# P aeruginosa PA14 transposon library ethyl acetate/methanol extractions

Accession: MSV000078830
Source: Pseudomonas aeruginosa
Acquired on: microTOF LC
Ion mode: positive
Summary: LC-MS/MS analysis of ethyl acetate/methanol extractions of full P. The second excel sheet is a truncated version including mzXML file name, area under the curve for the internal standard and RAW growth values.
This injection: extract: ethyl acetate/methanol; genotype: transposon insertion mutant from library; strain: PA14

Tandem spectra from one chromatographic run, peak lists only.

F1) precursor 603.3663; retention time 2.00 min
(130.0525 100)
(136.0780 92)
(147.0803 161)
(169.1386 111)
(197.1296 211)
(229.1556 56)
(233.1340 125)
(244.1344 999)
(245.1344 111)
(261.1290 83)
(342.1804 67)
(360.1999 77)
(407.1940 90)
(504.2384 62)

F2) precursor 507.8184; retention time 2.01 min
(70.0728 241)
(101.0756 262)
(171.0794 279)
(181.1017 504)
(187.1059 267)
(208.1085 322)
(217.1224 999)
(266.1310 343)
(279.1296 322)
(314.1780 347)
(328.1944 207)
(363.1718 305)
(473.2255 237)
(474.2132 334)

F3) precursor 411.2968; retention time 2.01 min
(116.0741 98)
(136.0868 121)
(157.1037 86)
(169.0843 66)
(172.1566 117)
(199.1163 74)
(213.1285 999)
(214.1374 107)
(215.1450 59)
(284.1191 55)
(298.1814 62)
(312.2115 53)
(325.1949 59)
(379.1773 76)

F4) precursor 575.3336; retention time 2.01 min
(120.0846 205)
(215.1463 257)
(216.1036 199)
(217.1337 873)
(226.1221 208)
(227.1170 147)
(230.1143 193)
(244.1656 184)
(245.1323 625)
(246.1333 162)
(323.1756 181)
(331.1670 668)
(428.2155 999)
(429.2206 291)

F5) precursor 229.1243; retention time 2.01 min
(70.0704 94)
(84.0461 89)
(96.0453 102)
(98.0672 80)
(125.0788 271)
(126.0762 114)
(138.1244 50)
(155.0651 82)
(179.0829 77)
(181.1005 999)
(182.0949 119)
(184.0818 50)
(200.0895 65)
(212.0570 60)

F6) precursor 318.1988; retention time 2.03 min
(70.0723 114)
(84.0824 119)
(125.0763 152)
(130.0697 192)
(147.1143 153)
(153.1053 273)
(181.0993 240)
(199.1182 79)
(203.1197 88)
(227.1252 850)
(244.1657 419)
(255.1177 153)
(300.1742 999)
(301.1731 255)

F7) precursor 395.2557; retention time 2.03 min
(110.0748 657)
(155.0954 999)
(168.0994 127)
(217.1192 407)
(221.1109 117)
(235.1181 152)
(245.1202 142)
(249.1047 377)
(266.1285 794)
(267.1295 211)
(300.1464 186)
(328.1440 144)
(329.1382 123)
(345.1696 230)

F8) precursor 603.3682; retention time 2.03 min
(70.0705 23)
(136.0824 27)
(147.0802 99)
(169.1366 107)
(197.1327 187)
(227.1066 29)
(233.1327 75)
(244.1336 999)
(245.1326 90)
(261.1269 84)
(360.1991 87)
(407.1953 119)
(408.1961 31)
(504.2538 44)

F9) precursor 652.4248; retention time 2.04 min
(181.0991 83)
(183.1487 50)
(208.1093 139)
(209.0988 81)
(211.1429 66)
(217.1225 272)
(276.1750 88)
(314.1750 999)
(315.1747 180)
(321.1924 84)
(322.1790 152)
(339.2033 197)
(340.2107 57)
(634.3584 97)

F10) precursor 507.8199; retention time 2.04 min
(110.0748 221)
(173.0899 100)
(191.0839 238)
(217.1253 999)
(235.1266 132)
(237.1223 165)
(246.1255 206)
(266.1284 533)
(314.1755 538)
(315.1660 115)
(327.1550 104)
(346.1522 171)
(363.1857 159)
(474.2116 252)

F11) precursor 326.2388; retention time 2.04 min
(70.0717 378)
(86.1008 287)
(116.0753 330)
(181.1004 345)
(183.1518 999)
(190.0371 617)
(208.1112 980)
(209.1009 389)
(213.1284 415)
(215.1403 397)
(229.1593 977)
(276.1744 566)
(321.1935 272)
(322.1837 305)

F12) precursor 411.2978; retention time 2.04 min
(116.0730 72)
(139.0925 86)
(158.0720 60)
(169.1341 111)
(172.1483 68)
(177.0840 72)
(189.0970 68)
(197.1308 78)
(213.1277 999)
(214.1297 291)
(215.1295 62)
(226.1342 78)
(227.1459 62)
(332.6863 62)

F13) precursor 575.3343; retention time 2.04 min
(120.0860 518)
(213.1238 234)
(215.1367 351)
(217.1349 635)
(226.1204 361)
(230.1180 270)
(231.1178 270)
(234.1098 290)
(244.1332 339)
(245.1317 530)
(314.1490 325)
(323.1601 179)
(331.1611 699)
(428.2196 999)

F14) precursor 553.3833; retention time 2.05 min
(130.0506 45)
(141.1049 41)
(147.0782 100)
(183.1556 144)
(211.1468 176)
(212.1088 91)
(213.1184 54)
(227.1071 45)
(229.1552 79)
(244.1326 999)
(245.1372 74)
(310.2182 40)
(326.1872 40)
(327.1699 53)

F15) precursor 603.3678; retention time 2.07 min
(70.0682 28)
(136.0807 58)
(147.0805 115)
(169.1375 98)
(197.1319 212)
(198.1330 23)
(227.1053 75)
(233.1329 81)
(244.1346 999)
(245.1362 106)
(261.1285 56)
(360.1946 71)
(407.1967 77)
(504.2438 50)

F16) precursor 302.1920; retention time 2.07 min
(70.0674 458)
(101.0759 142)
(119.0537 137)
(130.0559 131)
(136.0804 839)
(147.0790 129)
(151.1266 205)
(169.1364 999)
(183.1238 116)
(197.1352 371)
(227.1082 226)
(233.1364 368)
(244.1331 155)
(261.1201 108)

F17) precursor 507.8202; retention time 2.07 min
(110.0747 268)
(155.0959 205)
(191.0833 168)
(217.1214 898)
(235.1237 280)
(237.1228 240)
(266.1302 383)
(314.1771 999)
(328.1826 170)
(345.1760 226)
(346.1581 293)
(363.1789 604)
(473.2246 180)
(474.2122 397)

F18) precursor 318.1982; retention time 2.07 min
(84.0833 116)
(102.0947 306)
(115.0465 118)
(120.0817 292)
(130.0919 112)
(147.1179 110)
(153.1047 316)
(173.1033 166)
(181.1065 122)
(227.1215 508)
(244.1727 226)
(255.1198 316)
(300.1760 999)
(301.1818 202)

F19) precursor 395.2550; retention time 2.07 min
(86.0981 160)
(110.0754 847)
(155.0965 756)
(156.1019 131)
(181.1039 173)
(199.1089 135)
(217.1225 564)
(226.1269 146)
(235.1266 135)
(249.1020 285)
(266.1290 999)
(267.1248 148)
(300.1477 184)
(345.1650 211)

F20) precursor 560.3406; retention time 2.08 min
(70.0685 33)
(86.0996 42)
(140.0743 36)
(168.0687 52)
(185.0915 31)
(199.1152 35)
(203.1054 296)
(217.1225 999)
(218.1257 69)
(231.1008 504)
(232.1059 62)
(245.1165 59)
(330.2025 43)
(344.1851 31)

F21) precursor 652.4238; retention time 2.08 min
(181.1006 78)
(208.1124 128)
(209.0981 76)
(211.1492 62)
(217.1212 416)
(218.1245 50)
(276.1707 94)
(314.1747 999)
(315.1791 201)
(321.1996 89)
(322.1822 89)
(339.2054 203)
(427.2609 55)
(634.3648 74)

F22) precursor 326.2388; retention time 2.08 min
(72.0834 121)
(86.0960 128)
(180.1227 112)
(183.1478 293)
(188.0822 107)
(190.0414 151)
(209.0851 116)
(211.1426 133)
(213.1310 384)
(215.1452 270)
(229.1613 999)
(230.1635 121)
(276.1810 191)
(322.1819 135)

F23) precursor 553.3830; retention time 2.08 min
(147.0771 122)
(183.1542 125)
(184.1125 49)
(201.1285 53)
(211.1492 216)
(212.1092 212)
(227.1076 69)
(230.1239 53)
(244.1320 999)
(245.1312 114)
(246.1379 50)
(310.2171 58)
(327.1739 97)
(440.2570 53)

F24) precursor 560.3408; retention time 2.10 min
(70.0693 33)
(86.0977 83)
(203.1048 336)
(204.1030 29)
(217.1223 999)
(218.1266 54)
(231.0998 573)
(232.1010 38)
(245.1170 145)
(246.1175 41)
(263.1430 35)
(274.1390 25)
(298.1816 37)
(330.2026 48)

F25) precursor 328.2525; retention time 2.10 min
(70.0695 65)
(148.0348 87)
(172.0534 78)
(181.1018 102)
(183.1499 197)
(190.0302 140)
(208.1186 104)
(213.1281 76)
(214.1329 65)
(215.1411 350)
(229.1569 999)
(230.1575 257)
(276.1789 87)
(322.1748 87)

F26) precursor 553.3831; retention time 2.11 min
(147.0788 132)
(183.1536 124)
(211.1463 366)
(212.1076 83)
(227.1100 61)
(244.1331 999)
(245.1378 128)
(308.2000 40)
(310.2190 69)
(327.1716 32)
(342.1212 35)
(343.1925 46)
(440.2507 85)
(441.2483 32)

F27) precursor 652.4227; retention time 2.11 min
(181.1018 145)
(208.1113 159)
(209.0937 64)
(211.1514 159)
(217.1200 319)
(244.1316 64)
(314.1743 999)
(315.1784 266)
(322.1810 142)
(323.1752 75)
(339.2135 182)
(419.2321 75)
(436.2641 69)
(634.3550 188)

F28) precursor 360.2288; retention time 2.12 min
(70.0662 194)
(98.0673 104)
(138.0870 181)
(167.0928 101)
(181.0977 114)
(183.1181 194)
(213.1434 184)
(226.1384 104)
(229.1594 999)
(230.1611 225)
(263.1609 144)
(295.1733 114)
(298.1634 117)
(322.1562 101)

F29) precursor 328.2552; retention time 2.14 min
(70.0698 146)
(84.0461 50)
(86.1016 85)
(116.0762 117)
(166.0643 50)
(169.1353 169)
(183.1577 195)
(198.1523 48)
(208.1158 61)
(213.1260 73)
(215.1441 999)
(216.1462 50)
(219.1288 53)
(229.1582 415)

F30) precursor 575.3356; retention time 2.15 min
(70.0688 105)
(120.0819 170)
(198.1240 149)
(213.1295 123)
(217.1354 551)
(218.0921 118)
(226.1239 170)
(229.1647 144)
(234.1125 95)
(245.1304 462)
(246.1398 112)
(331.1623 560)
(347.1405 114)
(428.2159 999)

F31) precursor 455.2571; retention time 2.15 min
(84.0479 259)
(102.0563 221)
(111.0573 117)
(118.0880 142)
(181.1028 999)
(182.1080 133)
(183.1155 563)
(209.0963 502)
(210.1008 126)
(211.1400 364)
(226.1286 130)
(229.1300 152)
(242.1812 152)
(338.1285 218)

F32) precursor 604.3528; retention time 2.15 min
(136.0788 374)
(169.1351 374)
(197.1335 438)
(227.1055 721)
(229.1205 240)
(233.1319 686)
(244.1316 999)
(261.1263 897)
(326.1755 631)
(360.1923 406)
(423.2168 164)
(441.2187 240)
(489.2370 336)
(490.2372 193)

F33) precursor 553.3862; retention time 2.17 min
(70.0689 19)
(130.0548 22)
(147.0806 186)
(169.1375 32)
(183.1531 149)
(197.1334 34)
(211.1487 275)
(212.1496 28)
(227.1062 65)
(244.1350 999)
(245.1354 138)
(310.2162 46)
(343.2006 20)
(440.2507 21)

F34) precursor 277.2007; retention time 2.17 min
(70.0673 608)
(84.0451 194)
(86.0988 236)
(115.0903 198)
(130.0520 344)
(169.1370 473)
(183.1514 871)
(194.1338 157)
(197.1275 212)
(199.1068 160)
(211.1474 999)
(227.1027 264)
(244.1346 175)
(264.2109 186)

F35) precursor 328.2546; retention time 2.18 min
(70.0690 135)
(86.0998 49)
(98.0928 50)
(169.1412 142)
(182.0986 56)
(183.1522 148)
(184.1515 52)
(190.0365 114)
(192.1159 69)
(215.1423 999)
(216.1472 142)
(227.0984 101)
(229.1560 94)
(274.1415 58)

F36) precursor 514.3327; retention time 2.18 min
(127.0923 155)
(155.0867 438)
(169.1379 169)
(187.0693 195)
(197.1331 328)
(198.1307 105)
(243.1395 286)
(256.1367 148)
(284.1285 775)
(302.1396 132)
(318.1707 149)
(383.1962 172)
(415.2228 999)
(416.2237 310)

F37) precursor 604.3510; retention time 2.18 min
(136.0800 878)
(169.1405 679)
(197.1322 645)
(227.1071 521)
(228.1176 279)
(233.1316 517)
(244.1326 574)
(245.1184 231)
(261.1274 869)
(326.1765 999)
(360.1924 464)
(461.2395 258)
(489.2388 919)
(490.2437 220)

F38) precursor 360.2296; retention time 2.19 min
(104.0581 106)
(112.0135 56)
(146.1257 56)
(183.1495 192)
(202.1353 68)
(206.0818 51)
(229.1557 999)
(230.1527 156)
(231.1682 83)
(247.1187 86)
(252.1729 58)
(263.1412 73)
(273.0766 50)
(320.1691 56)

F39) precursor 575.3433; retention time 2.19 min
(120.0864 403)
(216.0984 170)
(217.1366 999)
(226.1225 269)
(245.1328 543)
(331.1656 716)
(332.1712 239)
(341.1959 176)
(342.1852 230)
(428.2152 925)
(429.2199 368)
(447.2652 241)
(516.0770 165)
(530.2976 184)

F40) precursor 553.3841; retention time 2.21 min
(70.0715 39)
(86.0961 40)
(130.0560 42)
(147.0805 227)
(169.1344 43)
(183.1530 170)
(197.1314 51)
(211.1477 289)
(227.1091 80)
(229.1576 97)
(244.1347 999)
(245.1317 159)
(343.2047 52)
(440.2542 37)

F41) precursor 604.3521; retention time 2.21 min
(136.0799 290)
(169.1368 524)
(197.1334 498)
(227.1070 628)
(229.1227 131)
(233.1311 569)
(245.1179 155)
(261.1282 843)
(326.1754 999)
(342.1853 127)
(360.1949 505)
(441.2396 212)
(461.2404 184)
(489.2369 465)

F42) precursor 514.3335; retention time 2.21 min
(127.0919 97)
(155.0861 269)
(169.1364 126)
(187.0771 140)
(197.1315 282)
(229.1583 224)
(243.1369 267)
(254.1542 142)
(284.1279 808)
(302.1447 111)
(318.1616 170)
(355.2130 115)
(383.1938 87)
(415.2226 999)

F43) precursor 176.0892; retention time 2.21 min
(66.0146 36)
(93.0521 37)
(103.0577 98)
(104.0515 42)
(105.0391 48)
(106.0703 44)
(116.0539 38)
(120.0529 38)
(121.0489 37)
(130.0683 231)
(131.0752 111)
(158.0631 116)
(159.0708 999)
(160.0743 115)

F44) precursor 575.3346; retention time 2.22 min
(101.0757 102)
(120.0843 291)
(198.1225 125)
(216.0984 170)
(217.1363 814)
(218.1418 119)
(226.1254 232)
(234.1131 100)
(245.1308 490)
(323.1743 196)
(331.1655 466)
(332.1699 145)
(428.2174 999)
(429.2214 280)

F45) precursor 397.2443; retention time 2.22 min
(87.1063 65)
(98.0611 75)
(110.0723 102)
(120.0803 82)
(143.1234 106)
(168.0997 127)
(183.1540 71)
(208.1088 168)
(217.1273 88)
(229.1591 999)
(230.1502 116)
(266.1258 155)
(315.6795 71)
(327.1641 65)

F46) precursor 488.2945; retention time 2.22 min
(120.0852 152)
(147.0765 288)
(199.1049 104)
(211.1449 183)
(217.1371 552)
(218.1396 112)
(233.1260 146)
(243.1384 102)
(244.1325 999)
(245.1285 567)
(246.1183 106)
(261.1281 110)
(341.1850 497)
(342.1888 114)

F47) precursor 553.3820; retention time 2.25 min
(129.0713 55)
(147.0801 119)
(183.1503 162)
(211.1473 340)
(212.1381 50)
(227.1158 48)
(229.1561 204)
(230.1235 127)
(244.1309 999)
(245.1268 178)
(246.1358 105)
(310.2158 73)
(325.1869 83)
(326.2102 79)

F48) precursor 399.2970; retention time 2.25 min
(70.0662 65)
(72.0825 57)
(116.0770 57)
(142.0931 58)
(143.1218 103)
(152.1109 69)
(155.0812 94)
(167.0879 69)
(169.0348 81)
(206.1547 58)
(215.1431 80)
(229.1580 999)
(230.1628 127)
(247.1569 72)

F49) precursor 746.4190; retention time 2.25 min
(147.1185 186)
(169.1011 131)
(195.0779 235)
(217.1410 558)
(218.1382 180)
(229.1620 165)
(244.1676 999)
(259.0826 231)
(360.1884 131)
(475.2155 360)
(488.3044 195)
(489.2856 140)
(682.3583 619)
(683.3731 140)

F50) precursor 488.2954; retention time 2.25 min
(70.0687 133)
(120.0848 99)
(147.0812 171)
(167.1193 92)
(183.1517 96)
(211.1450 136)
(217.1389 451)
(218.1426 96)
(227.1136 141)
(233.1320 99)
(244.1333 999)
(245.1296 275)
(246.1386 85)
(341.1880 635)

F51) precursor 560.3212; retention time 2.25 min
(70.0712 27)
(120.0875 50)
(141.1067 188)
(169.1017 274)
(170.0987 47)
(217.1364 106)
(245.1174 999)
(246.1216 91)
(263.1254 24)
(304.0108 23)
(316.1745 43)
(360.2001 38)
(392.1786 59)
(453.6898 36)

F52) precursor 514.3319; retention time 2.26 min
(155.0843 197)
(159.0810 210)
(165.0394 134)
(170.0557 194)
(187.0813 200)
(197.1388 241)
(213.1304 147)
(229.1577 999)
(243.1349 174)
(256.1299 247)
(284.1287 728)
(308.1928 187)
(415.2216 652)
(439.2250 137)

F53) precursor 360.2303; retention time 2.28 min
(70.0692 84)
(98.0629 17)
(104.0569 171)
(153.1066 19)
(181.1021 75)
(182.1071 20)
(183.1517 51)
(201.1097 60)
(213.1228 12)
(217.1485 19)
(229.1584 999)
(230.1619 161)
(294.1816 12)
(312.1966 24)

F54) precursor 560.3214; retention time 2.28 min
(70.0700 44)
(120.0831 84)
(141.1051 133)
(169.0998 257)
(170.1023 30)
(217.1398 46)
(227.1096 25)
(245.1186 999)
(246.1209 83)
(298.1542 37)
(316.1684 94)
(360.1989 22)
(392.1834 65)
(413.2167 37)

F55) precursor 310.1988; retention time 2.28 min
(70.0707 141)
(84.0872 131)
(120.0867 404)
(130.0912 219)
(147.1172 501)
(182.0813 118)
(205.1312 111)
(209.1326 138)
(217.1344 774)
(225.1066 121)
(227.1791 131)
(244.1680 999)
(246.1460 114)
(300.1777 279)

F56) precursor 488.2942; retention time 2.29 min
(70.0711 124)
(120.0854 185)
(147.0798 123)
(211.1504 87)
(217.1366 573)
(218.1399 119)
(233.1286 90)
(244.1326 999)
(245.1305 393)
(246.1300 105)
(279.1432 71)
(341.1845 856)
(342.1906 107)
(374.2099 80)

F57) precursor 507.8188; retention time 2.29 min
(110.0724 274)
(155.0930 169)
(191.0847 238)
(217.1250 999)
(226.1228 164)
(235.1271 162)
(237.1194 185)
(266.1300 216)
(300.1489 152)
(314.1725 347)
(345.1791 164)
(363.1782 240)
(392.1702 166)
(474.2114 240)

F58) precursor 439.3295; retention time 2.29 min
(86.0980 135)
(115.0903 85)
(129.1105 68)
(139.0928 75)
(183.1509 706)
(203.0913 64)
(211.1481 726)
(212.1530 147)
(213.1245 258)
(217.1372 143)
(229.1588 999)
(230.1633 158)
(304.8118 66)
(326.2154 305)

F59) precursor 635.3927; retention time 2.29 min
(126.0622 70)
(136.0847 63)
(199.1083 85)
(211.1453 82)
(217.1195 264)
(244.1301 89)
(245.1151 85)
(268.1723 66)
(294.1829 67)
(296.1564 137)
(314.1740 999)
(315.1754 158)
(316.1782 84)
(341.1895 206)

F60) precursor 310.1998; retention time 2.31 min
(70.0665 337)
(84.0843 173)
(104.0591 467)
(120.0867 515)
(125.0765 197)
(129.1025 213)
(130.0897 195)
(147.1163 477)
(148.1204 166)
(209.1323 212)
(217.1361 519)
(226.1594 197)
(244.1687 999)
(245.1635 197)

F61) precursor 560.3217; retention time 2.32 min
(70.0701 19)
(120.0847 53)
(141.1052 160)
(169.1000 240)
(217.1351 74)
(245.1187 999)
(246.1209 110)
(270.1628 20)
(298.1580 35)
(316.1691 69)
(317.1722 21)
(360.1938 29)
(392.1858 73)
(489.2418 30)

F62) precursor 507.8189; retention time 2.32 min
(70.0730 210)
(110.0775 323)
(181.0995 225)
(208.1122 213)
(217.1212 999)
(226.1213 196)
(246.1293 199)
(266.1280 537)
(300.1310 261)
(314.1691 460)
(328.1823 542)
(363.1824 293)
(473.2277 323)
(474.2119 380)

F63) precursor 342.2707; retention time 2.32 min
(70.0692 115)
(86.0982 104)
(124.0947 58)
(130.1018 47)
(132.1015 42)
(147.1136 41)
(148.1204 41)
(183.1513 105)
(184.1546 43)
(185.0956 43)
(199.1860 42)
(229.1603 999)
(230.1614 132)
(270.1038 44)

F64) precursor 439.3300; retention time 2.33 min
(70.0688 516)
(84.0463 136)
(86.1005 124)
(116.0707 134)
(167.1590 103)
(183.1534 590)
(184.1537 103)
(211.1510 669)
(212.1499 112)
(229.1590 999)
(230.1607 265)
(244.1899 91)
(326.2165 542)
(362.3276 120)

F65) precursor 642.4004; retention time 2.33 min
(198.1292 222)
(226.1241 600)
(227.1262 150)
(244.1440 69)
(258.1187 88)
(341.1858 65)
(355.1630 526)
(356.1718 110)
(357.1772 99)
(373.1699 69)
(455.2165 205)
(456.2170 90)
(472.2444 999)
(473.2407 219)

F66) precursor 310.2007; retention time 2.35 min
(70.0687 393)
(84.0828 174)
(104.0576 208)
(120.0863 500)
(125.0745 96)
(129.1081 81)
(130.0895 196)
(147.1152 503)
(201.1084 71)
(209.1275 190)
(217.1371 607)
(226.1611 99)
(244.1692 999)
(300.1728 134)

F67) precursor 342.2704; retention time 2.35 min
(70.0728 99)
(86.0995 265)
(101.0756 66)
(160.0980 64)
(167.1340 76)
(183.1558 97)
(197.1629 97)
(229.1607 999)
(230.1590 144)
(245.1366 73)
(251.1410 64)
(286.1494 109)
(294.1776 66)
(324.1270 73)

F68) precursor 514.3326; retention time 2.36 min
(120.0871 72)
(136.0795 75)
(187.0815 124)
(199.1171 75)
(229.1603 999)
(243.1446 70)
(247.0966 68)
(253.1755 72)
(255.1164 66)
(267.1085 153)
(298.1926 75)
(328.2253 89)
(337.6695 68)
(444.2084 70)

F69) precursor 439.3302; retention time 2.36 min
(70.0702 90)
(86.1017 109)
(116.0726 113)
(150.0893 63)
(159.0995 97)
(171.1295 86)
(183.1539 521)
(211.1457 999)
(212.1463 130)
(213.1344 97)
(229.1592 670)
(230.1610 136)
(326.2135 300)
(327.2154 150)

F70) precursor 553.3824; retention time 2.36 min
(183.1526 163)
(211.1507 178)
(212.1115 465)
(229.1584 999)
(230.1557 153)
(244.1618 177)
(267.1386 173)
(284.1730 88)
(309.1535 220)
(310.1633 112)
(325.1871 244)
(326.1778 112)
(343.1968 112)
(440.2532 115)

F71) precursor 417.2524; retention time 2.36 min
(70.0704 90)
(116.0735 71)
(120.0865 165)
(127.0895 411)
(147.0361 88)
(147.1134 75)
(155.0854 999)
(156.0878 225)
(202.1126 192)
(216.1250 107)
(217.1314 190)
(223.1481 71)
(244.1676 75)
(396.1827 73)

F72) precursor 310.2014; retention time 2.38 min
(70.0689 208)
(84.0845 78)
(104.0589 109)
(120.0846 254)
(125.0721 50)
(129.1076 97)
(130.0904 149)
(147.1165 366)
(148.1199 57)
(217.1378 350)
(226.1542 198)
(244.1686 999)
(245.1599 57)
(300.1749 141)

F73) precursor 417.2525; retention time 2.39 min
(70.0674 46)
(86.0977 46)
(116.0737 98)
(120.0838 74)
(121.0878 45)
(127.0891 426)
(138.0610 41)
(155.0852 999)
(156.0847 151)
(217.1377 115)
(229.1559 69)
(263.1413 72)
(274.1584 63)
(302.1497 42)

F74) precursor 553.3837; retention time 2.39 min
(70.0690 58)
(183.1518 212)
(184.1143 55)
(195.0791 56)
(212.1057 251)
(229.1573 999)
(230.1575 98)
(267.1329 82)
(307.1818 71)
(308.1581 64)
(309.1470 127)
(325.1943 141)
(326.1790 166)
(440.2516 210)

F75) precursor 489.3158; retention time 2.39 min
(70.0679 224)
(116.0748 190)
(136.0771 598)
(183.1526 538)
(211.1478 929)
(233.1311 999)
(234.1298 105)
(245.1240 108)
(261.1262 556)
(262.1255 111)
(263.1382 217)
(279.1378 495)
(374.2097 158)
(376.1846 122)

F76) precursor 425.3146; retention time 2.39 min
(70.0684 152)
(116.0756 355)
(169.1346 595)
(170.1405 96)
(183.1514 845)
(184.1441 77)
(197.1303 543)
(198.1407 90)
(211.1475 999)
(212.1537 140)
(215.1427 193)
(229.1531 77)
(310.2155 115)
(312.1959 117)

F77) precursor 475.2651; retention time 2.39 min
(70.0684 156)
(101.1075 52)
(116.0698 94)
(154.0548 74)
(171.0811 233)
(185.1469 58)
(213.0848 52)
(219.0829 148)
(220.0858 58)
(221.0767 52)
(229.1587 999)
(230.1603 169)
(244.1290 57)
(263.1501 64)

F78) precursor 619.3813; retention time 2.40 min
(120.0869 89)
(147.1145 165)
(148.1276 84)
(155.0887 68)
(173.1195 71)
(217.1371 121)
(226.1590 149)
(229.1076 180)
(244.1656 999)
(245.1478 102)
(358.1578 104)
(376.1684 416)
(391.2366 105)
(488.2805 125)

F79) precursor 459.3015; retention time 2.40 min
(98.0608 69)
(126.0546 97)
(169.1355 202)
(197.1288 306)
(198.1407 99)
(212.1182 80)
(227.1071 97)
(229.1667 254)
(263.1413 999)
(287.1352 73)
(313.1693 73)
(348.1916 80)
(360.1940 698)
(361.2030 190)

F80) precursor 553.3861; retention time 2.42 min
(167.0855 77)
(183.1530 113)
(184.1118 60)
(195.0768 57)
(211.1483 169)
(212.1067 357)
(229.1593 999)
(230.1611 87)
(267.1381 67)
(309.1509 143)
(325.1906 205)
(326.1813 88)
(343.2005 100)
(440.2525 188)

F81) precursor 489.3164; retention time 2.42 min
(70.0692 101)
(98.0608 60)
(116.0752 92)
(136.0786 426)
(183.1529 340)
(211.1487 643)
(212.1468 145)
(233.1323 999)
(245.1274 124)
(261.1261 570)
(262.1263 79)
(263.1431 123)
(279.1380 188)
(376.1910 117)

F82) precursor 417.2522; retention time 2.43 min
(116.0749 187)
(120.0815 290)
(127.0865 986)
(147.0899 115)
(151.0354 100)
(155.0855 999)
(156.0905 212)
(179.0571 106)
(196.0847 122)
(217.1408 272)
(252.1517 122)
(272.1809 100)
(302.1649 103)
(319.1347 100)

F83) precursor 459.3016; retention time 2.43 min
(70.0689 97)
(98.0629 80)
(132.0863 43)
(151.1294 52)
(169.1377 269)
(195.1136 54)
(197.1308 98)
(198.1341 45)
(213.1275 51)
(263.1417 999)
(264.1468 100)
(348.1939 51)
(360.1944 509)
(361.1974 112)

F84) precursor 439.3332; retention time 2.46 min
(70.0684 105)
(86.0985 58)
(98.0644 46)
(126.0561 39)
(167.1206 30)
(183.1531 409)
(184.1581 30)
(195.1139 49)
(211.1475 354)
(229.1582 999)
(230.1614 140)
(326.2123 604)
(327.2133 98)
(328.2120 33)

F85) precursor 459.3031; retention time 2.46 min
(70.0690 57)
(72.0879 57)
(98.0631 82)
(167.1204 70)
(169.1374 231)
(195.1149 61)
(197.1320 192)
(198.1361 56)
(229.1571 75)
(245.1366 48)
(263.1443 921)
(264.1482 177)
(360.1953 999)
(361.2029 76)

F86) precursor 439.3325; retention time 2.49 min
(70.0674 74)
(86.0985 82)
(98.0639 45)
(126.0593 32)
(183.1539 368)
(184.1568 23)
(195.1124 42)
(211.1483 243)
(212.1500 30)
(229.1594 999)
(230.1620 65)
(231.1628 18)
(326.2115 666)
(327.2140 132)

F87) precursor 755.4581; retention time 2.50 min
(167.0864 44)
(184.1125 64)
(203.0753 49)
(212.1070 538)
(229.1594 999)
(230.1599 57)
(309.1563 94)
(316.1546 83)
(343.2046 63)
(397.1383 45)
(413.2068 53)
(423.2292 49)
(440.2536 729)
(441.2580 97)

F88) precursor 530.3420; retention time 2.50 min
(120.0874 97)
(127.0932 127)
(155.0850 199)
(217.1312 99)
(229.1604 999)
(230.1664 101)
(231.1737 82)
(245.1173 106)
(257.1370 78)
(271.1368 78)
(286.1805 151)
(381.6651 80)
(383.2342 108)
(384.2418 86)

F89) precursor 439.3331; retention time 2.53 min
(70.0691 75)
(86.1001 109)
(98.0633 51)
(116.0756 81)
(126.0593 45)
(183.1534 633)
(184.1560 61)
(195.1209 32)
(211.1478 719)
(212.1504 88)
(229.1590 999)
(230.1615 122)
(326.2133 720)
(327.2151 88)

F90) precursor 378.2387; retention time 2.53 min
(70.0694 439)
(86.1007 302)
(122.0709 133)
(157.0652 381)
(167.0845 618)
(175.0715 139)
(184.1093 162)
(195.0823 181)
(212.1061 689)
(213.1108 244)
(229.1570 999)
(230.1576 252)
(255.0662 150)
(309.1508 248)

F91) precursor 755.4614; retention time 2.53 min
(167.0874 44)
(184.1125 77)
(195.0825 54)
(212.1079 477)
(213.1073 58)
(229.1595 999)
(230.1633 94)
(309.1512 50)
(316.1530 53)
(413.2070 46)
(440.2544 547)
(441.2571 103)
(510.2231 38)
(527.2554 63)
